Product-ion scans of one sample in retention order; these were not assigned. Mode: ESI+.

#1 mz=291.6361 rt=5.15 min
mz,intensity
177.0265,64
218.9628,22
220.9518,18
236.9664,17
244.9579,11
253.9053,9
255.0127,11
272.0787,15
272.9406,100
273.9520,11

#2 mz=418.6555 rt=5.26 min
mz,intensity
306.0894,71
333.0363,40
346.0236,100
347.0532,23
382.0085,22
387.0963,25
395.7855,39
399.0310,65
400.0336,52
401.0258,32

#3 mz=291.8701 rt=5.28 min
mz,intensity
163.0193,9
176.9881,11
220.9951,9
248.8638,10
254.0073,14
254.9644,13
256.9547,10
271.9290,22
272.9620,100
275.0237,41

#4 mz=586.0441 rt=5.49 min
mz,intensity
288.9987,53
320.0743,40
343.0464,60
465.9506,19
523.9503,54
524.9297,18
525.9692,75
526.9282,24
567.2854,100
568.2976,36

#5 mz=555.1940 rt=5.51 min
mz,intensity
288.9906,100
289.9824,12
482.9900,6
497.0182,6
511.9947,12
513.0497,7
536.9412,5

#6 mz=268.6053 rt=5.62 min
mz,intensity
205.0411,7
207.0631,7
219.0283,18
222.9794,17
224.9998,18
231.0265,24
249.0409,100
250.0107,11

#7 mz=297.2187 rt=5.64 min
mz,intensity
180.0648,8
251.0050,7
252.9804,95
253.9782,47
254.9437,100
255.9096,8
276.9745,12
277.9445,7
278.9508,22
279.9326,6

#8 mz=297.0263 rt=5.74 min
mz,intensity
179.9606,6
242.9706,16
250.9700,5
252.9602,100
253.9889,11
254.9438,22
260.9874,19
276.9978,24
278.9816,48
279.9904,6

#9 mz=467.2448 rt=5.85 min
mz,intensity
245.0238,100
388.0451,14
405.0609,13
406.0684,16
422.0232,22
423.0278,18
424.0143,30
448.0288,79
449.0210,72
449.9956,15

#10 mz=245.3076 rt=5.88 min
mz,intensity
120.0796,67
141.1155,24
161.0132,24
186.0450,46
201.0215,21
215.8989,24
217.0060,100
224.8933,43
225.1525,29
227.0652,58

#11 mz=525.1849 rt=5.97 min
mz,intensity
217.0372,9
244.9962,100
246.0603,16
262.9663,12
374.9581,64
375.9364,19
489.1198,9
507.0158,93
507.9888,31
509.0130,11

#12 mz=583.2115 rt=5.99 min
mz,intensity
381.1424,9
546.1053,23
547.1693,12
553.2416,7
563.2368,25
563.9658,8
564.2587,8
565.2487,100
566.2694,38
581.1696,8

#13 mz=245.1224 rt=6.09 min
mz,intensity
120.0256,7
161.0214,100
188.9896,73
201.1418,6
203.1463,6
217.0385,62
227.0843,9
243.2688,6

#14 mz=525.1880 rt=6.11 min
mz,intensity
375.0061,10
400.9592,9
480.0323,14
480.9790,25
482.9884,10
505.0054,65
505.9672,35
507.0052,100
507.9685,30
509.0345,11

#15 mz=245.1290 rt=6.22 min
mz,intensity
120.0196,22
135.1153,22
161.0674,100
170.1015,23
186.1068,38
189.0775,53
198.9489,19
200.8656,21
217.0099,40
230.0177,21

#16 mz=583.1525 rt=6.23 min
mz,intensity
284.9513,12
381.2319,5
547.1223,4
547.3267,5
563.1698,11
564.2112,6
565.2700,100
566.2526,21
566.9119,5
581.2590,7

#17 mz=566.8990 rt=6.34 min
mz,intensity
381.2309,11
454.2312,18
476.1686,15
531.3105,12
535.2473,32
546.9366,12
547.2520,65
548.2821,21
549.2810,100
550.2603,27

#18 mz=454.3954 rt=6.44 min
mz,intensity
235.9994,10
237.9845,14
418.1114,100
419.0547,52
420.0479,13
425.1018,16
435.0791,32
436.0821,40
437.1337,74
438.0857,24

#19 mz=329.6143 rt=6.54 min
mz,intensity
207.0661,12
235.0190,23
257.0659,17
267.0013,22
285.0435,32
293.0197,41
295.0276,12
311.0152,100
312.0425,14
312.9655,22

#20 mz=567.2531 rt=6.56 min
mz,intensity
381.1776,4
487.0511,9
531.3438,8
547.2869,15
548.2368,6
549.2525,100
550.2804,21

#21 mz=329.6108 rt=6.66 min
mz,intensity
207.0078,13
235.0195,16
257.0433,14
266.9989,18
275.0726,13
285.0457,26
292.9979,38
310.9980,100
312.0281,14
313.0170,10

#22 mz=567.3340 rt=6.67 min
mz,intensity
531.2708,14
547.2906,21
548.2606,5
549.2664,100
550.2496,26
551.2233,4
565.2577,5

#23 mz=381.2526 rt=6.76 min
mz,intensity
334.9616,13
335.9940,4
338.9819,21
353.0197,23
354.0271,6
362.9804,100
363.9726,17

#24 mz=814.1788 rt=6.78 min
mz,intensity
767.8765,23
768.9000,17
771.8985,22
772.8477,16
778.8910,14
785.9443,80
786.9120,35
787.9263,12
795.8879,100
796.8778,45

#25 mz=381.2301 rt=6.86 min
mz,intensity
334.9788,24
336.0146,5
338.9706,20
353.0058,58
353.9814,15
362.9699,100
363.9632,19

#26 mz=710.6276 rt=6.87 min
mz,intensity
564.0461,14
580.0347,16
594.0206,26
615.9664,100
616.8664,26
617.9017,23
629.9639,30
673.9526,69
674.9607,31
676.0222,37

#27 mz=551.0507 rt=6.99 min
mz,intensity
295.0718,10
377.0959,11
516.1790,10
519.2880,30
521.1697,10
531.2528,70
532.2444,40
533.2693,100
534.2820,28
535.1928,9

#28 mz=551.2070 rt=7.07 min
mz,intensity
365.0874,7
515.2606,9
519.2161,7
531.2834,47
532.2318,12
532.9846,19
533.2732,100
534.2456,26
535.2999,7
549.2811,13

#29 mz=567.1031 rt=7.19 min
mz,intensity
363.0963,14
365.1788,13
381.1494,77
382.2235,20
547.2592,100
548.2218,33
549.1005,45
549.3358,15
550.2329,16
565.2532,52

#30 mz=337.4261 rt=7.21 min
mz,intensity
157.0359,20
163.1073,47
164.1926,9
181.0830,24
223.1161,8
301.1121,49
302.1726,8
318.2245,16
319.1531,100
320.1682,17

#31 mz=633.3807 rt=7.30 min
mz,intensity
395.0417,11
411.0244,10
571.0433,100
572.0133,42
589.0175,73
589.9766,19
599.0032,9
614.9565,85
615.9551,28
616.9758,13

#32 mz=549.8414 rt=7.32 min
mz,intensity
267.1254,17
363.2443,10
365.1458,11
377.2210,8
519.3041,24
530.3066,21
531.2600,100
532.2470,26
533.2637,45
534.1927,10

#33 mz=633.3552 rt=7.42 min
mz,intensity
408.9712,10
410.9968,13
570.9873,19
573.0272,10
588.9974,16
596.9456,16
597.9662,11
614.9967,100
615.9604,28
616.9779,21

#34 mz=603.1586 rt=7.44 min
mz,intensity
329.0079,100
330.0168,16
526.9291,12
541.0127,17
542.9836,16
566.9967,12
584.0644,10
584.9652,67
585.9697,20
586.9410,17

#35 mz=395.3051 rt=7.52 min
mz,intensity
293.0215,11
308.0040,41
335.9644,12
350.9872,59
352.0228,11
361.9335,11
362.9212,15
367.0251,100
368.0745,18
377.2880,19

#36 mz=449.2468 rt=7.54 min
mz,intensity
295.1741,20
359.2440,29
377.2922,79
378.2546,22
395.2343,100
396.2659,27
413.2362,59
430.2574,8
431.2616,48
431.9918,10

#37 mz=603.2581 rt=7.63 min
mz,intensity
288.9646,100
290.0073,13
314.9744,60
328.0087,16
329.0138,53
528.9550,17
542.9371,16
570.8877,26
584.9489,64
585.9236,18

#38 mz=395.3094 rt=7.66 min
mz,intensity
293.0660,17
308.0096,39
335.9821,50
350.9985,66
352.0198,23
359.2680,12
362.9732,13
367.0211,100
368.0040,26
377.1810,54

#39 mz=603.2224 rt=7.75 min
mz,intensity
288.9937,63
314.9608,41
329.0316,62
542.9481,20
559.0101,49
568.9506,23
570.9542,31
584.9434,100
585.9316,28
586.8939,38

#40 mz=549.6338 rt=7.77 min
mz,intensity
365.1999,17
434.9753,11
513.0669,9
515.1537,14
519.2769,19
530.0997,16
530.9774,19
531.2556,100
532.2749,35
533.2202,57

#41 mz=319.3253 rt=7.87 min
mz,intensity
177.0350,46
204.9897,100
205.9574,9
219.0438,8
238.9218,57
240.0126,10
264.9346,22
282.9795,16
290.0488,14
300.9346,52

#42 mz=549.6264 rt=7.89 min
mz,intensity
279.0680,12
365.2074,13
513.2510,11
519.2686,27
530.0001,24
530.2550,11
531.2418,100
531.9920,11
532.2443,30
533.2266,68

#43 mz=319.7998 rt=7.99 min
mz,intensity
177.0131,51
205.0128,100
205.9886,26
223.9894,19
238.9306,38
264.9581,31
282.9708,48
290.0879,60
300.9718,87
302.9453,18

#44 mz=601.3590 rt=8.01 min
mz,intensity
288.9830,26
314.9901,14
326.9722,24
328.0287,13
328.9522,11
540.9569,14
542.9611,27
582.9151,100
583.9247,27
584.9342,62

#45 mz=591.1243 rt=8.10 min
mz,intensity
555.0109,15
555.9996,13
572.9838,100
573.9640,27

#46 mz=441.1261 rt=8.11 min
mz,intensity
385.0005,31
385.9211,48
402.9600,59
403.9713,100
404.9721,54
421.1685,42
422.2164,34
422.8651,29
423.1859,23
424.1002,21

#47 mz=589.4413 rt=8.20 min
mz,intensity
310.9877,11
329.0213,100
329.9912,14
485.0103,18
526.9781,7
528.9808,14
552.9619,17
553.9071,12
570.9539,49
571.9208,18

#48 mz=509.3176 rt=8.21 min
mz,intensity
335.0165,13
350.9877,12
379.0018,100
380.0239,18
396.9977,47
397.9819,12

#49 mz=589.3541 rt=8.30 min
mz,intensity
310.9904,12
328.9928,100
329.9950,17
485.0046,19
527.0034,8
529.0014,11
553.0050,18
570.9751,58
571.9496,15
573.0078,13

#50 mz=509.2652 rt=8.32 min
mz,intensity
378.9995,100
380.0194,25
397.0074,58
398.0219,15
455.2680,16
473.2882,14
490.0289,57
491.1634,37
492.1521,14
493.1749,17

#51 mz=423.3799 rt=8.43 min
mz,intensity
277.1833,15
341.0090,13
377.0490,19
387.2364,23
395.0425,73
396.0637,14
404.1341,23
405.0374,100
405.2715,59
406.0123,18

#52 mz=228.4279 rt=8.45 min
mz,intensity
125.0846,19
129.0848,42
143.0532,56
151.1088,10
186.8330,17
191.0944,100
209.2408,48

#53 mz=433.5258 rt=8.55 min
mz,intensity
343.2974,4
361.2844,48
362.3025,14
379.3086,79
380.3082,30
397.2768,100
398.2487,22
415.2525,12

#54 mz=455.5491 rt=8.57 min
mz,intensity
195.0841,40
339.1782,23
353.3337,15
361.3966,41
419.1158,34
437.2031,71
438.4906,37
438.9930,27
439.2897,100
439.9947,86

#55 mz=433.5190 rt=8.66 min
mz,intensity
361.3181,19
362.2959,7
379.2957,35
380.2953,11
397.2906,39
398.3563,7
415.1239,100
416.0828,29

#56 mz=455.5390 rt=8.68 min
mz,intensity
137.0843,22
221.0674,30
281.2233,18
391.1167,19
419.1700,57
421.2128,25
436.1657,27
437.1931,100
438.2075,34
439.1522,53

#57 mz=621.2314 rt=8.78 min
mz,intensity
359.1229,10
570.9426,27
588.9352,40
589.9536,12
592.1295,100
593.1548,37
601.9559,16
602.9323,63
603.9614,18
604.9496,14

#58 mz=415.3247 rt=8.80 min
mz,intensity
119.0873,100
120.1102,9
133.0238,16
258.9960,6
276.9957,9
279.0112,7
295.0339,34
397.0517,22
397.2869,8
398.2104,10

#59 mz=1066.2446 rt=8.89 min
mz,intensity
1011.4340,13
1012.4282,4
1029.4727,34
1030.4147,13
1047.4929,100
1048.4282,46

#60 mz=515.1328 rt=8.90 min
mz,intensity
478.3207,45
492.1886,37
492.6921,25
496.3665,100
497.2244,62
497.6963,19
498.2225,26
506.1928,60
506.7002,42
507.1878,16

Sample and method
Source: Fungi
MS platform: amaZon X
Preparation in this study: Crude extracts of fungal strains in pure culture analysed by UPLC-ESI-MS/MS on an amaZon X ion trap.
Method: UPLC-ESI-MS/MS, amaZon X
Setting: root endosphere isolate
Material: crude extract of pure fungal culture
Title: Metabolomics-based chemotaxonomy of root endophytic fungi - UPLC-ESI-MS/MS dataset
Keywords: Endophytes, Fungi
